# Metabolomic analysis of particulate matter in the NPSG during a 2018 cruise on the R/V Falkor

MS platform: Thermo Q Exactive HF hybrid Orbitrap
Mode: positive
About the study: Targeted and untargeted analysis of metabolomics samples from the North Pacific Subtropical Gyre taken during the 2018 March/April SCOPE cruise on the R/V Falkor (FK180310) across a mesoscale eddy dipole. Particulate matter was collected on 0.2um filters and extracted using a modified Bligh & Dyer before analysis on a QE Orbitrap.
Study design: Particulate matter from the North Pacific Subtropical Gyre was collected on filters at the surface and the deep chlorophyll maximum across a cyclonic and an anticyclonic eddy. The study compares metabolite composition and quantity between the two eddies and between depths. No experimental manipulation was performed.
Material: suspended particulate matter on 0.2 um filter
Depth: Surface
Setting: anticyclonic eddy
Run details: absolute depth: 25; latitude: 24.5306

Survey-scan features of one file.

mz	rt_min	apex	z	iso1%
114.968	19.59	4.5e4	-	-
261.946	19.60	8.8e4	-	-
150.001	19.60	6.2e4	-	-
288.924	19.62	9.5e4	-	-
245.969	19.62	7.0e4	-	-
164.034	19.62	5.5e4	-	-
206.914	19.62	5.0e4	-	-
165.064	19.62	4.4e4	-	-
218.955	19.63	1.3e5	-	-
140.017	19.63	1.2e5	-	-
326.884	19.63	1.2e5	-	-
418.869	19.63	7.3e4	-	-
219.956	19.63	5.9e4	-	-
225.207	19.63	4.9e4	-	-
224.950	19.63	3.7e4	-	-
350.899	19.65	3.0e5	1	25
80.980	19.65	2.5e5	-	-
260.912	19.65	1.9e5	-	-
300.905	19.65	1.3e5	-	-
310.906	19.65	8.7e4	-	-
124.011	19.65	4.6e4	-	-
301.126	19.65	4.5e4	-	-
339.142	19.65	3.6e4	-	-
482.843	19.66	1.7e5	1	30
231.116	19.66	1.7e5	-	-
392.856	19.66	9.0e4	-	-
99.532	19.66	8.9e4	-	-
180.940	19.66	7.7e4	-	-
177.976	19.66	5.1e4	-	-
325.163	19.66	4.5e4	-	-
133.101	19.66	4.4e4	-	-
190.924	19.66	3.8e4	-	-
246.932	19.68	1.3e5	-	-
158.027	19.68	1.1e5	-	-
84.056	19.68	9.6e4	-	-
83.039	19.68	3.9e4	-	-
417.872	19.70	8.6e4	-	-
95.050	19.70	8.2e4	-	-
163.000	19.70	4.4e4	-	-
232.155	19.70	4.2e4	-	-
148.967	19.71	8.7e4	-	-
295.152	19.71	5.8e4	-	-
432.848	19.71	5.5e4	-	-
367.172	19.71	4.7e4	-	-
165.012	19.73	1.7e5	-	-
352.876	19.73	1.5e5	-	-
376.878	19.73	1.3e5	-	-
60.056	19.73	1.2e5	-	-
227.971	19.73	1.1e5	-	-
174.947	19.73	1.0e5	-	-
458.827	19.73	9.1e4	-	-
129.031	19.73	9.1e4	-	-
285.131	19.73	8.7e4	-	-
237.110	19.73	6.1e4	-	-
163.996	19.74	5.8e4	-	-
425.853	19.76	2.0e5	-	-
214.939	19.76	2.0e5	-	-
548.815	19.76	1.6e5	-	-
163.978	19.76	1.3e5	-	-
189.958	19.76	1.1e5	-	-
128.877	19.76	9.2e4	-	-
327.142	19.76	7.9e4	-	-
385.183	19.76	6.0e4	-	-
187.978	19.76	5.9e4	-	-
294.952	19.77	2.5e5	-	-
416.871	19.77	2.4e5	-	-
329.157	19.77	1.0e5	-	-
497.830	19.77	9.4e4	-	-
588.807	19.77	9.2e4	-	-
488.831	19.77	7.2e4	-	-
115.087	19.77	5.4e4	-	-
297.131	19.77	5.1e4	-	-
83.038	19.79	1.0e5	-	-
212.033	19.79	8.9e4	-	-
141.001	19.79	8.2e4	-	-
366.877	19.79	6.8e4	-	-
506.834	19.80	8.4e4	-	-
94.547	19.83	3.0e5	-	-
333.902	19.83	1.5e5	-	-
226.905	19.83	1.0e5	-	-
294.874	19.83	9.6e4	-	-
80.948	19.83	9.5e4	-	-
113.071	19.83	7.0e4	-	-
630.775	19.83	6.0e4	-	-
64.987	19.85	9.5e4	-	-
253.917	19.85	7.0e4	-	-
254.914	19.85	6.3e4	-	-
90.977	19.86	1.0e5	-	-
119.090	19.86	8.7e4	-	-
442.863	19.88	2.4e5	-	-
121.967	19.88	1.6e5	-	-
188.949	19.88	1.3e5	-	-
608.795	19.88	1.1e5	-	-
341.157	19.88	1.1e5	-	-
216.086	19.88	8.4e4	-	-
237.146	19.88	7.0e4	-	-
129.061	19.91	1.5e5	-	-
524.813	19.91	9.7e4	-	-
823.296	19.91	8.4e4	-	-
160.965	19.92	2.6e5	-	-
